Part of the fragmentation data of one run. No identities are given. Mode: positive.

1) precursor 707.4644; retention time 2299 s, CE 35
|MZ|Height|
|:-:|:-:|
|521.4535|22|
|577.4520|30|
|595.5213|999|
|609.4800|31|
|613.5261|61|
|689.3437|51|

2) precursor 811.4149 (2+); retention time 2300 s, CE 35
|MZ|Height|
|:-:|:-:|
|665.7910|46|
|666.5246|91|
|680.1721|550|
|681.0258|95|
|722.3230|52|
|723.1050|123|
|727.6689|24|
|728.4604|40|
|736.6382|999|
|737.3918|231|
|737.9940|48|
|788.2584|183|
|789.1174|47|
|793.1801|81|
|793.9683|69|
|801.6727|50|
|994.5229|35|
|995.5301|28|
|1065.4058|66|
|1066.4744|68|
|1164.5122|168|
|1165.5353|140|
|1166.5974|52|
|1221.5221|59|
|1222.6587|65|

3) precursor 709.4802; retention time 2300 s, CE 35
|MZ|Height|
|:-:|:-:|
|579.5045|28|
|597.4452|999|
|611.5225|36|
|691.4265|40|

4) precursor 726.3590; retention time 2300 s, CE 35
|MZ|Height|
|:-:|:-:|
|294.3508|225|
|315.2186|231|
|317.3380|224|
|347.2576|205|
|445.3544|578|
|461.2985|862|
|463.4636|279|
|469.3674|337|
|545.5485|348|
|575.3292|247|
|596.6006|313|
|609.6588|258|
|612.4804|341|
|613.3743|587|
|614.7344|814|
|627.1919|537|
|628.3912|922|
|633.9742|569|
|666.2964|254|
|671.8387|481|
|681.9509|203|
|694.2609|255|
|695.0474|595|
|703.0378|869|
|706.4648|208|
|707.1284|307|
|708.2063|999|
|720.3416|307|

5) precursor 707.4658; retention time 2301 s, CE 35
|MZ|Height|
|:-:|:-:|
|317.3567|29|
|595.5705|999|
|609.4010|33|
|613.4273|40|
|689.3171|36|

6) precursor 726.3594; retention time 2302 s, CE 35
|MZ|Height|
|:-:|:-:|
|297.3017|99|
|314.8561|65|
|317.3372|87|
|332.9549|739|
|333.8207|280|
|372.8540|149|
|408.2730|89|
|445.1176|154|
|469.1423|92|
|487.4231|76|
|510.7574|102|
|514.3656|176|
|563.9637|133|
|569.8391|176|
|595.8458|239|
|599.6563|100|
|609.2210|120|
|610.4239|81|
|611.9176|163|
|613.3771|999|
|614.5650|103|
|627.9437|647|
|655.4182|176|
|662.9160|76|
|683.1078|183|
|703.1687|273|
|707.4030|678|
|708.0904|440|

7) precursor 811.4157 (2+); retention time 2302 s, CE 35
|MZ|Height|
|:-:|:-:|
|308.0931|26|
|665.7919|66|
|666.4293|76|
|679.8062|245|
|680.4882|297|
|681.4667|22|
|722.7236|130|
|727.7855|44|
|736.6017|999|
|737.4393|164|
|787.8093|78|
|788.6743|141|
|793.1873|44|
|793.8732|32|
|802.0176|33|
|994.4866|38|
|995.5450|22|
|1065.4227|77|
|1066.4926|43|
|1164.4707|135|
|1165.5046|114|
|1166.5029|34|
|1221.5348|60|
|1222.5328|46|

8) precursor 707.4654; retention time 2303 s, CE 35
|MZ|Height|
|:-:|:-:|
|521.5046|43|
|577.5542|21|
|595.5656|999|
|613.4528|27|

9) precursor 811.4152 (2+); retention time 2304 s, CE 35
|MZ|Height|
|:-:|:-:|
|308.2683|29|
|538.2372|28|
|666.0922|153|
|666.9479|42|
|680.1554|619|
|681.0169|167|
|722.6807|148|
|723.5370|28|
|727.9214|69|
|736.3328|519|
|737.0180|999|
|737.9530|41|
|780.3686|21|
|788.2209|223|
|788.9649|65|
|793.2183|87|
|793.9729|88|
|801.7553|59|
|994.4747|40|
|995.5901|45|
|1065.4568|63|
|1066.5569|68|
|1164.5195|169|
|1165.5437|154|
|1166.6143|41|
|1221.6404|49|
|1222.6167|57|

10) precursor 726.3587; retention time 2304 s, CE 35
|MZ|Height|
|:-:|:-:|
|307.3217|81|
|333.1773|180|
|334.3819|124|
|367.3098|72|
|371.0819|88|
|413.1944|68|
|453.0198|60|
|469.2209|87|
|539.8140|122|
|553.2977|85|
|564.1105|76|
|576.8818|53|
|596.3995|379|
|613.6378|246|
|614.5276|180|
|627.3298|999|
|628.5649|300|
|631.4232|72|
|664.5076|88|
|670.9916|60|
|681.8199|94|
|685.3638|83|
|691.2964|121|
|702.9307|121|
|704.8742|63|
|707.3774|194|
|708.4316|364|
|710.8081|147|

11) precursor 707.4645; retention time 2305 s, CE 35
|MZ|Height|
|:-:|:-:|
|521.4734|32|
|539.6080|34|
|595.4248|999|
|609.3983|30|
|613.4002|61|

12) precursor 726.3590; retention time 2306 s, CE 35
|MZ|Height|
|:-:|:-:|
|257.0006|69|
|285.2940|133|
|286.3540|120|
|314.9596|89|
|319.3636|126|
|325.3961|94|
|333.3416|93|
|333.9482|73|
|348.2144|133|
|411.7318|125|
|432.1548|187|
|470.0233|176|
|480.5592|230|
|577.1146|217|
|596.3881|250|
|597.7519|196|
|609.2487|164|
|612.8845|519|
|613.6644|999|
|614.7175|195|
|627.6890|776|
|628.5627|551|
|640.4207|169|
|653.3938|113|
|665.5826|130|
|680.3475|162|
|685.4255|203|
|707.4914|109|

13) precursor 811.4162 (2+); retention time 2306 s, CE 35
|MZ|Height|
|:-:|:-:|
|308.1461|27|
|666.0834|128|
|666.9573|21|
|679.7870|243|
|680.4887|305|
|722.6464|126|
|723.4399|32|
|728.0617|34|
|736.5991|999|
|737.4576|208|
|787.8538|68|
|788.5146|149|
|793.5184|106|
|801.5496|24|
|802.2326|33|
|994.4087|40|
|995.4518|25|
|1065.5127|82|
|1066.4857|56|
|1164.4893|123|
|1165.5085|124|
|1166.5635|26|
|1221.6504|67|
|1222.5599|47|

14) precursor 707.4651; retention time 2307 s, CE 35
|MZ|Height|
|:-:|:-:|
|317.3801|21|
|521.4677|21|
|539.3799|20|
|559.5099|25|
|577.4790|21|
|595.5130|999|
|613.4694|47|
|689.1813|27|

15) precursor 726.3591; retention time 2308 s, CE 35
|MZ|Height|
|:-:|:-:|
|317.6691|109|
|319.2413|157|
|333.2335|381|
|333.8580|193|
|393.9960|90|
|427.4635|85|
|446.1334|80|
|515.0588|104|
|519.0287|300|
|541.4810|77|
|585.3832|197|
|595.4805|133|
|596.4011|999|
|597.7767|113|
|609.4388|120|
|611.8423|120|
|613.2313|602|
|614.5380|571|
|622.7319|91|
|627.5807|551|
|628.4500|296|
|649.9867|133|
|652.0255|177|
|669.3053|78|
|685.1998|194|
|707.8101|610|
|708.4765|342|
|710.7344|88|

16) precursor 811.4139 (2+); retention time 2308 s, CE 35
|MZ|Height|
|:-:|:-:|
|665.7537|53|
|666.5097|101|
|671.6142|38|
|679.7982|253|
|680.4476|587|
|681.4109|28|
|722.7060|151|
|723.4996|48|
|727.7654|66|
|728.6895|32|
|736.4023|502|
|737.0488|999|
|737.9507|40|
|788.2045|217|
|789.0142|81|
|793.4975|135|
|801.6912|79|
|994.4126|29|
|995.4366|31|
|1065.4795|97|
|1066.4491|71|
|1067.5732|29|
|1164.4886|161|
|1165.5345|212|
|1166.5267|72|
|1221.5581|54|
|1222.5323|82|
|1223.6677|40|

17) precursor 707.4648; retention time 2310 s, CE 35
|MZ|Height|
|:-:|:-:|
|521.6216|38|
|539.5792|22|
|595.4592|999|
|613.5181|39|
|689.2409|32|

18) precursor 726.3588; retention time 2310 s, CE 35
|MZ|Height|
|:-:|:-:|
|317.1221|214|
|335.1681|160|
|341.2236|125|
|413.3806|154|
|445.3474|116|
|464.3127|90|
|474.0412|241|
|514.2153|128|
|554.5851|278|
|557.0623|112|
|565.5513|277|
|571.4752|108|
|578.4981|142|
|596.6714|98|
|609.4122|213|
|613.6306|999|
|614.5671|349|
|626.5358|77|
|627.3996|735|
|628.1103|118|
|629.8593|161|
|635.5710|193|
|645.7717|196|
|655.2728|92|
|680.4092|119|
|703.3689|104|
|707.3172|397|
|708.0204|296|

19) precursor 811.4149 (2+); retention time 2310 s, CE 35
|MZ|Height|
|:-:|:-:|
|308.1334|28|
|665.7608|62|
|666.4998|85|
|680.0455|484|
|680.9199|85|
|722.3702|55|
|723.1104|86|
|727.7355|44|
|728.3967|29|
|736.5572|999|
|737.4625|152|
|788.2325|196|
|793.1490|72|
|794.0386|39|
|801.6567|58|
|994.4400|37|
|995.4532|30|
|1065.4894|65|
|1066.5222|44|
|1164.4758|170|
|1165.4883|111|
|1166.5228|32|
|1221.5533|66|
|1222.5612|43|

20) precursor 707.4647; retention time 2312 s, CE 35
|MZ|Height|
|:-:|:-:|
|521.5408|53|
|559.5309|20|
|577.5602|30|
|595.4791|999|
|609.3918|20|
|613.5948|50|
|689.1512|21|

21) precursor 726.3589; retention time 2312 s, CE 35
|MZ|Height|
|:-:|:-:|
|277.2650|121|
|318.2308|234|
|333.1088|195|
|342.9980|150|
|355.0515|132|
|371.3293|120|
|372.3848|143|
|399.2472|124|
|454.3976|148|
|467.1446|280|
|470.2981|109|
|487.3819|162|
|488.1891|320|
|524.2888|156|
|564.2687|416|
|596.5002|445|
|609.4495|237|
|612.3301|606|
|613.5975|252|
|614.6942|152|
|627.3887|999|
|628.3287|481|
|679.9926|187|
|685.3728|218|
|690.0836|114|
|701.8774|128|
|707.7792|381|
|708.7151|343|

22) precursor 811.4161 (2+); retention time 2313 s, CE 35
|MZ|Height|
|:-:|:-:|
|308.2891|36|
|456.1230|26|
|666.1238|128|
|666.9132|25|
|679.8394|321|
|680.5403|499|
|722.6526|146|
|723.4359|32|
|727.7324|55|
|728.3738|35|
|736.3118|672|
|737.0170|999|
|737.9475|45|
|780.2489|26|
|788.1637|252|
|789.0047|52|
|793.1956|109|
|793.9473|80|
|802.1573|48|
|994.4324|47|
|995.4847|33|
|1065.4609|93|
|1066.5298|85|
|1164.5383|222|
|1165.5659|154|
|1166.5762|56|
|1221.5195|80|
|1222.5874|68|

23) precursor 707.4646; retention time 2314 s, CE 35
|MZ|Height|
|:-:|:-:|
|317.2788|21|
|577.5222|30|
|595.5162|999|
|613.5488|47|
|689.3360|44|

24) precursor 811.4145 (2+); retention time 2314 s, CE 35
|MZ|Height|
|:-:|:-:|
|666.1447|141|
|666.8874|27|
|680.1436|491|
|680.9812|124|
|722.6998|115|
|723.3681|38|
|727.6799|27|
|728.3904|37|
|736.6318|999|
|737.4661|247|
|788.1432|179|
|788.8679|78|
|793.1850|61|
|794.0115|65|
|801.7901|50|
|994.3755|30|
|995.5225|27|
|1065.5232|61|
|1066.4666|40|
|1164.5161|143|
|1165.5676|140|
|1166.5594|41|
|1221.5496|52|
|1222.6356|54|

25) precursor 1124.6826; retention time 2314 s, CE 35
|MZ|Height|
|:-:|:-:|
|994.6233|56|
|995.6274|62|
|1037.6538|28|
|1038.6592|30|
|1065.6589|670|
|1066.6292|999|
|1095.5970|24|
|1096.7538|39|
|1105.6379|153|
|1106.6123|247|

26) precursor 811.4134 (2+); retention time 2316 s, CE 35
|MZ|Height|
|:-:|:-:|
|308.3141|48|
|421.2008|22|
|666.1148|126|
|666.8978|52|
|680.1440|583|
|681.0176|156|
|722.6758|130|
|723.5832|44|
|728.1326|84|
|736.3178|321|
|736.9669|999|
|737.9711|40|
|787.9439|86|
|788.6636|153|
|793.2061|53|
|794.0091|77|
|801.7371|42|
|994.4841|29|
|995.4588|37|
|1065.5020|65|
|1066.4393|73|
|1067.4482|30|
|1164.5391|146|
|1165.5555|198|
|1166.5779|50|
|1221.5397|58|
|1222.5470|56|
|1223.5582|23|

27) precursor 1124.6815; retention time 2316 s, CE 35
|MZ|Height|
|:-:|:-:|
|864.4210|21|
|994.5768|40|
|995.5945|71|
|1037.8383|22|
|1038.6523|37|
|1065.6543|488|
|1066.6299|999|
|1096.7703|32|
|1105.6603|108|
|1106.6196|226|

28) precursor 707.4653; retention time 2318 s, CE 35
|MZ|Height|
|:-:|:-:|
|521.4996|26|
|595.4733|999|
|609.5998|22|
|613.6292|55|
|675.4265|35|
|689.3403|30|

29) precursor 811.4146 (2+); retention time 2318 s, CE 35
|MZ|Height|
|:-:|:-:|
|308.2246|26|
|666.1650|114|
|680.0671|477|
|680.9913|77|
|722.6158|126|
|723.5060|29|
|727.3224|26|
|728.1127|43|
|736.5576|999|
|737.5237|165|
|787.8774|109|
|788.5511|103|
|792.8188|30|
|793.4811|55|
|794.1680|30|
|801.8297|41|
|994.4190|37|
|995.4799|23|
|1065.4752|56|
|1066.4741|48|
|1164.5684|149|
|1165.5631|107|
|1166.5820|40|
|1221.5555|49|
|1222.6158|42|

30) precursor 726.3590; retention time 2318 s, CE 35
|MZ|Height|
|:-:|:-:|
|241.1592|137|
|333.1883|256|
|333.8200|254|
|372.4086|142|
|411.2177|137|
|433.1299|156|
|443.2331|215|
|445.0665|367|
|468.2585|128|
|536.3963|102|
|554.0936|172|
|585.6324|103|
|608.2762|279|
|608.9499|143|
|609.9468|147|
|613.6367|999|
|614.6183|264|
|627.1064|557|
|627.9646|980|
|628.8641|185|
|664.7679|102|
|669.3409|374|
|685.4838|188|
|690.9371|448|
|707.3415|203|
|708.5187|426|
|709.9077|175|
|711.2087|102|

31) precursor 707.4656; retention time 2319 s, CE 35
|MZ|Height|
|:-:|:-:|
|521.4431|35|
|559.5310|29|
|577.4197|25|
|595.4595|999|
|613.6416|55|
|689.4832|34|

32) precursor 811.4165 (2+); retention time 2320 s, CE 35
|MZ|Height|
|:-:|:-:|
|308.2473|25|
|421.3113|22|
|456.1257|27|
|538.3571|21|
|665.8360|78|
|666.4736|85|
|680.1010|493|
|680.9686|76|
|722.7368|135|
|723.6202|25|
|727.7186|44|
|728.4507|42|
|736.6293|999|
|737.4799|160|
|788.1858|171|
|789.0396|55|
|793.2698|33|
|794.0513|44|
|801.7427|55|
|994.3643|33|
|995.5385|26|
|1065.5092|71|
|1066.5522|48|
|1164.5040|155|
|1165.5709|116|
|1166.5580|35|
|1221.5992|43|
|1222.6370|47|

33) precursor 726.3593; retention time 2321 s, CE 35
|MZ|Height|
|:-:|:-:|
|220.1497|73|
|239.0688|96|
|255.2389|135|
|280.2737|118|
|281.0355|131|
|309.1815|117|
|315.3419|217|
|333.3419|497|
|371.3456|361|
|409.3472|80|
|413.2829|104|
|429.2852|248|
|451.2308|195|
|470.2067|96|
|498.3665|79|
|514.7717|160|
|554.8126|106|
|595.6281|254|
|596.2568|687|
|613.3522|831|
|627.4068|999|
|628.0297|207|
|628.7383|312|
|630.7307|90|
|671.3508|123|
|689.8948|227|
|697.8106|293|
|707.8140|503|

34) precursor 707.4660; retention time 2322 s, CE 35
|MZ|Height|
|:-:|:-:|
|521.4337|29|
|539.4701|23|
|559.4435|36|
|577.4968|54|
|594.9415|107|
|595.5571|999|
|609.2913|25|
|613.5398|104|

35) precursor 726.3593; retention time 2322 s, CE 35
|MZ|Height|
|:-:|:-:|
|237.1327|117|
|243.2849|140|
|257.2601|138|
|315.2736|252|
|317.2239|114|
|334.2142|135|
|371.2677|183|
|389.2560|312|
|415.0604|111|
|427.1809|141|
|430.4186|102|
|440.4020|136|
|471.5724|146|
|510.5827|101|
|514.5049|132|
|519.1333|98|
|529.4631|111|
|584.2255|107|
|596.4532|747|
|606.9338|147|
|610.4982|139|
|613.3053|664|
|614.2582|221|
|626.5571|118|
|627.5695|663|
|628.5847|364|
|664.0082|131|
|708.0151|999|

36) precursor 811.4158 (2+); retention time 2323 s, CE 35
|MZ|Height|
|:-:|:-:|
|308.2691|26|
|439.1419|20|
|665.8060|61|
|666.6568|78|
|680.1273|451|
|680.9914|93|
|722.7220|103|
|727.8451|34|
|736.6695|999|
|737.5164|138|
|788.1909|179|
|788.9734|49|
|793.1658|61|
|793.9885|70|
|801.9335|59|
|994.4282|34|
|1065.4243|57|
|1066.4888|52|
|1164.4871|120|
|1165.4589|133|
|1166.5751|38|
|1221.5272|35|
|1222.5657|49|

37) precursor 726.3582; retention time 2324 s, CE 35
|MZ|Height|
|:-:|:-:|
|242.9753|198|
|279.2601|126|
|282.1808|299|
|298.2375|100|
|333.2144|670|
|371.2799|348|
|372.4182|318|
|429.2186|117|
|433.3426|488|
|459.1269|125|
|469.4543|248|
|488.8133|252|
|514.1888|125|
|515.6279|103|
|587.2903|347|
|592.6553|138|
|612.5475|342|
|613.3664|881|
|627.6002|999|
|628.4092|478|
|654.3619|153|
|672.5340|257|
|676.1497|120|
|680.1365|288|
|685.3241|100|
|691.0809|393|
|707.5624|495|
|708.4234|812|

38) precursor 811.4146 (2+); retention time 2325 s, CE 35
|MZ|Height|
|:-:|:-:|
|308.3002|24|
|456.1510|23|
|555.3054|22|
|666.0778|137|
|666.9380|34|
|679.7830|260|
|680.5112|336|
|681.4721|31|
|722.6193|117|
|723.5331|23|
|727.6075|43|
|728.6052|33|
|736.5945|999|
|737.4725|216|
|788.1439|165|
|788.9595|68|
|792.7445|26|
|793.5765|76|
|801.6979|48|
|994.5275|34|
|995.4929|22|
|1065.4517|76|
|1066.5579|51|
|1164.4429|141|
|1165.5310|123|
|1166.5272|51|
|1221.6517|73|
|1222.6354|65|

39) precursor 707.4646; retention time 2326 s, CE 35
|MZ|Height|
|:-:|:-:|
|521.4218|20|
|595.4374|999|
|609.5110|32|
|613.4339|59|
|689.2131|25|

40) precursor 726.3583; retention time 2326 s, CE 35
|MZ|Height|
|:-:|:-:|
|225.0848|189|
|277.2164|253|
|286.1978|79|
|332.2452|101|
|333.0960|432|
|334.2338|101|
|383.0098|142|
|454.9922|59|
|460.8889|131|
|462.9824|63|
|469.3159|191|
|470.4661|170|
|471.8861|172|
|564.2229|103|
|595.5375|96|
|596.3779|315|
|613.2209|747|
|614.1396|999|
|614.7565|185|
|627.5894|908|
|628.4946|421|
|675.4257|176|
|685.6279|136|
|689.0061|103|
|695.0054|94|
|697.4357|127|
|704.9782|59|
|708.1902|928|

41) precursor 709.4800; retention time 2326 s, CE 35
|MZ|Height|
|:-:|:-:|
|597.4100|999|
|611.4746|31|

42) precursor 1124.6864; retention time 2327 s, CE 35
|MZ|Height|
|:-:|:-:|
|863.5157|23|
|994.5603|60|
|995.5638|69|
|1037.6008|28|
|1038.5963|40|
|1065.6799|766|
|1066.6340|999|
|1095.5901|24|
|1096.6804|42|
|1105.6562|152|
|1106.6572|252|

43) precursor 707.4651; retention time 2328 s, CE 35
|MZ|Height|
|:-:|:-:|
|521.5043|35|
|539.4732|22|
|577.5462|23|
|595.5222|999|
|609.4839|28|
|613.5610|66|
|689.3582|37|

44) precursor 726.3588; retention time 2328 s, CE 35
|MZ|Height|
|:-:|:-:|
|259.3086|42|
|273.2021|45|
|315.2710|120|
|333.1281|72|
|334.2094|122|
|335.1960|107|
|336.0721|79|
|353.1848|125|
|407.1646|122|
|469.4448|52|
|488.4065|30|
|522.6844|109|
|564.0114|334|
|572.4677|95|
|596.5170|182|
|613.5892|409|
|627.5035|999|
|628.4944|142|
|648.3308|178|
|654.9273|60|
|682.0831|62|
|685.4877|241|
|707.3265|229|
|708.0773|245|
|708.7924|353|

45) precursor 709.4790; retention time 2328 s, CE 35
|MZ|Height|
|:-:|:-:|
|597.4601|999|
|611.3509|26|

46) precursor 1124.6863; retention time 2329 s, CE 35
|MZ|Height|
|:-:|:-:|
|994.6143|47|
|995.5742|66|
|1037.6628|20|
|1038.6680|34|
|1065.6560|466|
|1066.6161|999|
|1067.5923|22|
|1096.6638|41|
|1105.8397|125|
|1106.6863|205|

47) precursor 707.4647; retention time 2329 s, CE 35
|MZ|Height|
|:-:|:-:|
|521.4169|43|
|577.5662|27|
|595.5366|999|
|613.4934|89|
|675.5432|20|

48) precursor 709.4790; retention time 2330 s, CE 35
|MZ|Height|
|:-:|:-:|
|595.8874|33|
|597.4557|999|

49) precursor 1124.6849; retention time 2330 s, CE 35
|MZ|Height|
|:-:|:-:|
|863.5112|24|
|898.4885|21|
|994.5233|77|
|995.6155|69|
|1037.6416|33|
|1038.7229|37|
|1065.6453|999|
|1066.6295|879|
|1095.5757|36|
|1096.5929|47|
|1105.6624|216|
|1106.5844|234|

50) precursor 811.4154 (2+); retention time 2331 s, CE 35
|MZ|Height|
|:-:|:-:|
|666.1118|82|
|666.8107|39|
|671.5859|20|
|679.8094|212|
|680.5001|314|
|722.7187|120|
|723.4681|36|
|728.0220|47|
|736.6642|999|
|737.5624|170|
|787.7845|56|
|788.4221|121|
|789.1480|37|
|793.6906|82|
|794.4913|24|
|801.8069|49|
|994.5845|26|
|995.4150|27|
|1065.4565|61|
|1066.5005|50|
|1164.5491|121|
|1165.5549|128|
|1166.5176|41|
|1221.5244|52|
|1222.6058|63|

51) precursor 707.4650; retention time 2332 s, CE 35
|MZ|Height|
|:-:|:-:|
|503.5761|27|
|521.5050|36|
|559.4713|21|
|595.4887|999|
|613.4709|79|
|675.3881|33|
|689.3574|21|

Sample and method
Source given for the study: Brassica oleracea var. capitata
Acquired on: LTQ-FT (Thermo Fisher Scientific)
This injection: organism: Brassica oleracea var. capitata; tissue: leaf; cultivar: Kinkei201gou
Title: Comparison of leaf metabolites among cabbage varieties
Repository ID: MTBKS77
